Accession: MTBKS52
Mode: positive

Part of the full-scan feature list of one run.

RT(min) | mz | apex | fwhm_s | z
0.06 | 118.943 | 1.7e1 | 2 | -
0.11 | 135.939 | 1.6e1 | 4 | -
0.18 | 135.944 | 1.7e1 | 2 | -
0.19 | 118.943 | 1.2e1 | 8 | -
0.20 | 186.955 | 2.4e1 | 5 | -
0.23 | 113.961 | 4.7e1 | 5 | -
0.23 | 128.950 | 4.3e1 | 35 | -
0.24 | 135.944 | 1.3e1 | 6 | -
0.29 | 142.955 | 1.4e1 | 10 | -
0.33 | 145.932 | 3.0e1 | 7 | -
0.34 | 117.934 | 3.1e1 | 10 | -
0.36 | 186.957 | 2.4e1 | 4 | -
0.41 | 145.928 | 2.7e1 | 10 | -
0.42 | 139.962 | 1.7e1 | 4 | -
0.42 | 142.964 | 1.2e1 | 3 | -
0.47 | 142.957 | 1.5e1 | 5 | -
0.49 | 186.956 | 2.4e1 | 8 | -
0.49 | 143.959 | 1.9e1 | 5 | -
0.53 | 159.960 | 1.3e1 | 9 | -
0.54 | 139.963 | 1.2e1 | 5 | -
0.56 | 117.934 | 2.7e1 | 6 | -
0.61 | 142.963 | 1.1e1 | 8 | -
0.62 | 112.954 | 1.5e1 | 4 | -
0.64 | 158.960 | 6.6e1 | 6 | -
0.64 | 128.951 | 3.2e1 | 4 | -
0.68 | 146.164 | 4.3e1 | 3 | -
0.70 | 525.897 | 6.8e1 | 4 | -
0.70 | 496.902 | 5.6e1 | 3 | -
0.70 | 450.896 | 5.4e1 | 4 | -
0.70 | 673.822 | 4.9e1 | 3 | -
0.70 | 132.997 | 3.5e1 | 4 | -
0.70 | 583.885 | 3.3e1 | 3 | -
0.70 | 301.898 | 2.9e1 | 4 | -
0.70 | 454.891 | 2.9e1 | 3 | -
0.70 | 123.039 | 2.8e1 | 4 | -
0.70 | 984.792 | 1.3e1 | 2 | -
0.71 | 498.901 | 5.7e1 | 3 | -
0.71 | 112.968 | 5.5e1 | 4 | -
0.71 | 528.879 | 5.0e1 | 3 | -
0.71 | 110.263 | 4.5e1 | 3 | -
0.71 | 298.936 | 3.5e1 | 4 | -
0.71 | 451.897 | 3.2e1 | 3 | -
0.71 | 241.993 | 3.2e1 | 4 | -
0.71 | 468.904 | 2.4e1 | 3 | -
0.71 | 110.308 | 2.0e1 | 2 | -
0.72 | 231.920 | 5.4e1 | 4 | -
0.72 | 497.896 | 4.3e1 | 4 | -
0.72 | 105.001 | 3.5e1 | 5 | -
0.72 | 156.011 | 2.1e1 | 5 | -
0.72 | 244.942 | 1.5e1 | 4 | -
0.73 | 214.911 | 5.4e1 | 4 | -
0.73 | 149.950 | 2.2e1 | 3 | -
0.73 | 233.927 | 1.1e1 | 4 | -
0.74 | 203.919 | 1.9e1 | 4 | -
0.77 | 1115.473 | 7.1e1 | 2 | -
0.77 | 764.651 | 6.5e1 | 3 | -
0.77 | 989.530 | 3.7e1 | 3 | -
0.78 | 1198.424 | 7.1e1 | 4 | -
0.78 | 1368.353 | 6.6e1 | 3 | -
0.78 | 680.692 | 5.8e1 | 2 | -
0.79 | 1130.443 | 6.5e1 | 2 | -
0.79 | 1168.442 | 5.1e1 | 2 | -
0.79 | 1022.509 | 4.9e1 | 3 | -
0.79 | 1304.343 | 3.4e1 | 3 | -
0.79 | 207.889 | 6.7e1 | 3 | -
0.79 | 1308.352 | 3.6e1 | 3 | -
0.83 | 312.810 | 6.2e1 | 2 | -
0.83 | 373.027 | 2.3e1 | 3 | -
0.84 | 120.064 | 7.4e1 | 3 | -
0.85 | 149.063 | 6.5e1 | 4 | -
0.85 | 261.034 | 4.2e1 | 3 | -
0.85 | 663.942 | 1.9e1 | 3 | -
0.86 | 177.063 | 5.1e1 | 4 | -
0.87 | 118.085 | 4.6e1 | 3 | -
0.87 | 215.016 | 3.6e1 | 3 | -
0.88 | 305.966 | 1.4e1 | 3 | -
0.90 | 130.963 | 1.3e1 | 3 | -
0.92 | 129.055 | 6.8e1 | 2 | -
0.92 | 264.015 | 5.5e1 | 5 | -
0.94 | 106.050 | 1.4e1 | 5 | -
0.95 | 441.093 | 7.1e1 | 4 | -
0.95 | 1027.344 | 6.8e1 | 3 | 1
0.95 | 115.038 | 6.0e1 | 5 | -
0.95 | 884.239 | 4.4e1 | 3 | -
0.95 | 1369.443 | 3.5e1 | 2 | -
0.95 | 189.035 | 3.5e1 | 7 | -
0.95 | 112.049 | 3.1e1 | 2 | -
0.95 | 143.032 | 2.7e1 | 2 | -
0.95 | 1043.361 | 2.6e1 | 2 | -
0.95 | 219.094 | 2.2e1 | 3 | -
0.95 | 1135.315 | 1.9e1 | 2 | -
0.96 | 484.111 | 6.2e1 | 3 | -
0.96 | 712.693 | 5.9e1 | 3 | -
0.96 | 514.115 | 5.6e1 | 4 | -
0.96 | 136.060 | 4.4e1 | 3 | -
0.96 | 1054.306 | 4.0e1 | 2 | -
0.96 | 129.019 | 2.2e1 | 3 | -
0.96 | 941.773 | 2.1e1 | 2 | -
0.96 | 525.651 | 5.3e1 | 4 | -
0.96 | 696.716 | 4.2e1 | 4 | -
0.97 | 360.145 | 5.0e1 | 6 | -
0.97 | 777.127 | 2.8e1 | 4 | -
0.97 | 175.106 | 1.8e1 | 2 | -
0.98 | 805.162 | 4.4e1 | 5 | 1
0.98 | 673.170 | 2.4e1 | 5 | -
0.98 | 559.088 | 1.6e1 | 4 | -
0.99 | 837.119 | 7.0e1 | 4 | -
0.99 | 775.111 | 3.5e1 | 4 | -
0.99 | 305.995 | 2.8e1 | 5 | -
0.99 | 491.167 | 2.0e1 | 5 | -
0.99 | 1202.199 | 1.6e1 | 3 | -
1.00 | 516.997 | 6.9e1 | 5 | -
1.00 | 797.107 | 2.8e1 | 4 | -
1.00 | 861.112 | 2.2e1 | 5 | -
1.01 | 261.037 | 5.5e1 | 3 | -
1.01 | 367.997 | 3.1e1 | 4 | -
1.01 | 494.005 | 2.4e1 | 6 | -
1.01 | 874.059 | 2.2e1 | 4 | -
1.01 | 157.010 | 3.3e1 | 7 | -
1.01 | 843.113 | 1.9e1 | 4 | -
1.04 | 101.024 | 1.1e1 | 6 | -
1.05 | 495.005 | 5.3e1 | 3 | -
1.06 | 396.032 | 5.7e1 | 2 | -
1.06 | 530.039 | 1.1e1 | 4 | -
1.09 | 143.033 | 2.5e1 | 5 | 1
1.09 | 286.916 | 1.3e1 | 3 | -
1.10 | 277.030 | 5.8e1 | 4 | -
1.11 | 349.978 | 1.2e1 | 4 | -
1.12 | 115.035 | 3.4e1 | 9 | -
1.12 | 205.952 | 2.2e1 | 4 | -
1.12 | 543.112 | 2.2e1 | 4 | -
1.12 | 321.964 | 2.0e1 | 4 | -
1.12 | 495.007 | 3.0e1 | 11 | -
1.12 | 334.971 | 2.1e1 | 6 | -
1.13 | 185.004 | 6.1e1 | 8 | -
1.13 | 396.032 | 3.0e1 | 6 | -
1.13 | 143.037 | 1.7e1 | 7 | -
1.14 | 362.997 | 3.0e1 | 6 | -
1.14 | 139.034 | 2.4e1 | 5 | -
1.14 | 531.056 | 1.4e1 | 5 | -
1.14 | 184.071 | 1.3e1 | 5 | -
1.16 | 134.046 | 1.2e1 | 6 | -
1.16 | 203.045 | 1.1e1 | 6 | -
1.17 | 113.966 | 2.0e1 | 9 | -
1.18 | 161.042 | 1.1e1 | 7 | -
1.19 | 147.075 | 3.5e1 | 10 | -
1.21 | 185.007 | 4.0e1 | 5 | -
1.21 | 406.982 | 1.1e1 | 5 | -
1.21 | 379.988 | 1.1e1 | 3 | -
1.23 | 277.102 | 4.1e1 | 4 | -
1.23 | 397.046 | 1.7e1 | 4 | -
1.24 | 130.050 | 3.6e1 | 5 | -
1.25 | 396.026 | 3.4e1 | 8 | -
1.27 | 152.058 | 4.0e1 | 3 | -
1.28 | 130.963 | 2.4e1 | 11 | -
1.29 | 543.073 | 1.9e1 | 5 | -
1.29 | 169.990 | 1.0e1 | 3 | -
1.30 | 101.022 | 1.7e1 | 5 | -
1.30 | 145.048 | 1.4e1 | 5 | -
1.31 | 146.088 | 7.3e1 | 3 | -
1.31 | 136.059 | 3.9e1 | 3 | -
1.31 | 129.016 | 1.3e1 | 5 | -
1.32 | 161.088 | 6.9e1 | 2 | -
1.32 | 115.038 | 3.6e1 | 16 | -
1.34 | 364.062 | 3.4e1 | 3 | -
1.34 | 128.950 | 3.1e1 | 19 | -
1.34 | 263.013 | 3.1e1 | 3 | -
1.37 | 157.010 | 3.0e1 | 5 | -
1.40 | 189.037 | 2.7e1 | 15 | -
1.40 | 117.937 | 1.1e1 | 8 | -
1.40 | 143.956 | 1.2e1 | 7 | -
1.41 | 158.959 | 3.5e1 | 16 | -
1.42 | 358.947 | 1.1e1 | 4 | -
1.43 | 104.051 | 3.0e1 | 4 | -
1.44 | 123.051 | 1.3e1 | 7 | -
1.44 | 143.951 | 1.2e1 | 6 | -
1.45 | 277.024 | 2.5e1 | 4 | -
1.47 | 261.057 | 2.1e1 | 10 | -
1.48 | 125.022 | 6.1e1 | 4 | -
1.48 | 461.969 | 3.3e1 | 3 | -
1.49 | 143.033 | 7.1e1 | 3 | -
1.49 | 113.022 | 6.8e1 | 4 | -
1.49 | 141.017 | 4.9e1 | 4 | -
1.49 | 170.006 | 1.8e1 | 4 | -
1.50 | 322.078 | 5.7e1 | 6 | -
1.50 | 449.971 | 5.5e1 | 3 | -
1.50 | 227.009 | 5.3e1 | 3 | -
1.50 | 441.976 | 1.5e1 | 3 | -
1.50 | 421.012 | 1.4e1 | 4 | -
1.50 | 588.052 | 1.4e1 | 5 | -
1.50 | 448.974 | 1.3e1 | 4 | -
1.51 | 175.022 | 4.7e1 | 3 | -
1.51 | 544.118 | 4.2e1 | 2 | -
1.51 | 148.058 | 2.7e1 | 6 | -
1.51 | 193.028 | 1.9e1 | 3 | -
1.51 | 381.069 | 1.7e1 | 3 | -
1.51 | 436.980 | 1.6e1 | 2 | -
1.51 | 147.026 | 5.7e1 | 3 | -
1.51 | 338.088 | 5.6e1 | 4 | -
1.51 | 215.014 | 5.0e1 | 3 | -
